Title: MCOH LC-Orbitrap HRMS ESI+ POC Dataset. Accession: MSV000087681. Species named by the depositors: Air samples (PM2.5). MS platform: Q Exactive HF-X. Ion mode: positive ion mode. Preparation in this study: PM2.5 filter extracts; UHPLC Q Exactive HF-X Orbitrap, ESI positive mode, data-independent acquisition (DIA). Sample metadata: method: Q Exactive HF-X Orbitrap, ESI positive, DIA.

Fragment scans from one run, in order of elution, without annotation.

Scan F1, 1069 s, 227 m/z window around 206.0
55.0546 23
62.9820 14
65.0389 7
78.9993 25
83.0932 11
91.0596 7
95.0536 11
98.9877 13
100.1156 100
107.0506 13

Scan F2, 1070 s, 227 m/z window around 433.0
55.0546 100
57.0702 42
69.0701 40
71.0857 30
81.0774 36
83.0932 58
95.0900 38
97.1046 40
100.1156 42
338.3420 28

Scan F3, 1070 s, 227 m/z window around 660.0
55.0546 36
57.0703 40
69.0701 35
81.0774 32
83.0932 37
95.0900 34
100.1156 100
182.1543 48
338.3421 49
563.5043 51

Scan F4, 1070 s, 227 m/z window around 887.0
73.0470 17
81.0775 12
91.0628 26
95.0901 17
109.1015 12
167.0559 13
237.0798 100
238.0803 19
299.0624 13
371.1021 15

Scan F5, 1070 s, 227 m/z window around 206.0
55.0546 21
62.9820 13
78.9993 27
83.0932 9
91.0596 7
95.0536 11
98.9877 12
100.1156 100
107.0506 13
149.0236 7

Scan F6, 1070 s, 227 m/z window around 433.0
55.0546 100
57.0702 46
67.0544 28
69.0701 40
81.0773 37
83.0932 55
95.0900 39
97.1047 40
100.1156 49
109.1014 26

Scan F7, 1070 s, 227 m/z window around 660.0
55.0546 35
57.0702 36
81.0774 31
83.0932 35
95.0900 34
100.1156 100
182.1543 51
210.1492 32
338.3420 44
563.5043 57

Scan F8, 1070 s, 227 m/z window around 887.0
73.0470 15
81.0774 13
91.0627 24
95.0901 16
109.1015 13
167.0559 13
237.0798 100
238.0802 18
299.0623 12
371.1020 13

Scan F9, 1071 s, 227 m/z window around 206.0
55.0546 23
62.9820 14
78.9993 27
79.0591 8
83.0932 12
91.0596 8
95.0536 12
98.9877 14
100.1156 100
107.0505 14

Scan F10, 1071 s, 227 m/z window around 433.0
55.0546 100
57.0702 43
67.0545 27
69.0701 37
71.0857 26
81.0774 35
83.0932 49
95.0900 36
97.1047 36
100.1156 45

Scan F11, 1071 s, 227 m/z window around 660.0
55.0546 34
57.0702 40
69.0701 32
81.0774 31
83.0932 35
95.0900 35
100.1156 100
182.1543 49
210.1492 32
563.5042 62

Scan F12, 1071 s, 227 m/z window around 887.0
73.0470 14
81.0774 13
91.0627 23
95.0900 17
109.1015 13
167.0558 12
237.0798 100
238.0802 19
299.0623 11
371.1019 13
